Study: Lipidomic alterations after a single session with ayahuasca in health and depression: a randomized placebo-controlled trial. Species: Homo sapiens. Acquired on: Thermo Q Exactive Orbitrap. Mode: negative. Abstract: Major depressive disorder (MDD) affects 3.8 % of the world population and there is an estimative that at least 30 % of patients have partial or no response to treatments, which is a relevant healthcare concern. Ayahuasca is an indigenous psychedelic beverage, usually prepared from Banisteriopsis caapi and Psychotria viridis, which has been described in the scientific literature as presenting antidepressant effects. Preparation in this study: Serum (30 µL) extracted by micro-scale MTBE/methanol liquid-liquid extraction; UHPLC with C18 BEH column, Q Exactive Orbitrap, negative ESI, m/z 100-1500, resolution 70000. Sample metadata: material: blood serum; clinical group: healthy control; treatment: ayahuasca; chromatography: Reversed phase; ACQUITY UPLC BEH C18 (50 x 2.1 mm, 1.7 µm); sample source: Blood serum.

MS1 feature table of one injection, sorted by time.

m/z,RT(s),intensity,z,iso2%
275.971,27,1.1e5,-,-
168.999,27,1.0e5,-,-
298.966,27,8.8e4,-,-
216.009,27,8.3e4,-,-
353.857,27,8.0e4,-,-
261.134,27,7.7e4,-,-
567.225,27,7.1e4,-,-
547.863,27,2.8e5,-,-
376.944,27,2.4e5,-,-
329.161,27,8.5e4,-,-
511.810,27,8.2e4,-,-
632.771,27,8.1e4,-,-
136.936,28,9.7e4,-,-
470.885,29,2.2e5,-,-
125.900,29,1.8e5,-,-
452.873,29,1.2e5,-,-
172.966,29,1.1e5,-,-
529.852,29,9.5e4,-,-
472.842,29,8.2e4,-,-
296.920,30,1.1e5,-,-
402.996,30,1.0e5,-,-
808.647,30,8.5e4,-,-
387.203,30,8.4e4,-,-
433.955,30,1.7e5,1,-
230.935,30,1.4e5,-,-
766.690,30,1.2e5,1,-
550.860,30,1.1e5,-,-
392.851,30,9.2e4,-,-
548.862,30,8.1e4,-,-
254.949,30,7.5e4,-,-
572.805,31,2.2e5,-,-
625.840,31,9.2e4,-,-
549.860,31,8.1e4,-,-
188.898,32,3.2e5,-,-
451.875,32,2.6e5,-,-
471.882,32,1.9e5,-,-
512.839,32,1.6e5,-,-
376.891,32,1.0e5,-,-
218.963,32,9.4e4,-,-
375.894,33,2.1e5,-,-
458.010,33,1.6e5,-,-
494.828,33,1.4e5,-,-
470.828,33,1.0e5,-,-
689.712,33,7.7e4,-,-
453.872,33,8.1e4,-,-
314.874,33,8.0e4,-,-
251.148,33,7.9e4,-,-
190.895,34,2.0e5,-,-
385.971,34,1.8e5,-,-
356.977,34,1.4e5,-,-
435.861,35,1.6e5,-,-
357.975,35,7.9e4,-,-
307.993,36,4.4e5,-,-
470.261,36,7.6e4,-,-
386.969,36,7.3e4,-,-
546.259,37,2.7e5,-,-
452.072,37,1.4e5,-,-
125.900,37,1.4e5,-,-
489.248,37,1.1e5,-,-
199.053,37,8.1e4,-,-
130.992,38,2.9e5,-,-
303.145,38,7.1e4,-,-
534.821,39,1.1e5,-,-
172.952,39,9.1e4,-,-
238.078,40,1.3e5,-,-
122.033,40,8.4e4,-,-
254.907,40,8.1e4,-,-
302.010,41,9.7e4,-,-
654.808,41,9.5e4,-,-
224.062,41,2.3e5,-,-
172.951,41,9.5e4,-,-
540.322,41,7.3e4,-,-
474.854,42,1.6e5,-,-
148.970,42,1.5e5,-,-
147.963,42,1.1e5,-,-
405.286,42,9.4e4,-,-
418.913,42,8.3e4,-,-
121.944,43,4.2e5,-,-
396.931,43,3.1e5,-,-
141.009,43,1.2e5,-,-
125.043,43,1.0e5,-,-
143.991,43,9.6e4,-,-
194.940,43,8.5e4,-,-
142.910,43,1.4e5,-,-
297.008,43,9.1e4,-,-
195.003,44,3.3e5,-,-
192.947,44,2.2e5,-,-
297.171,44,7.7e4,-,-
260.873,45,3.1e5,-,-
136.863,45,3.0e5,-,-
181.000,45,2.7e5,-,-
226.801,45,1.4e5,-,-
282.984,45,1.2e5,-,-
313.130,45,1.1e5,-,-
327.145,45,7.1e4,-,-
234.859,46,4.3e5,-,-
130.957,46,4.2e5,-,-
216.909,46,4.0e5,-,-
133.992,46,3.9e5,-,-
167.837,46,3.7e5,-,-
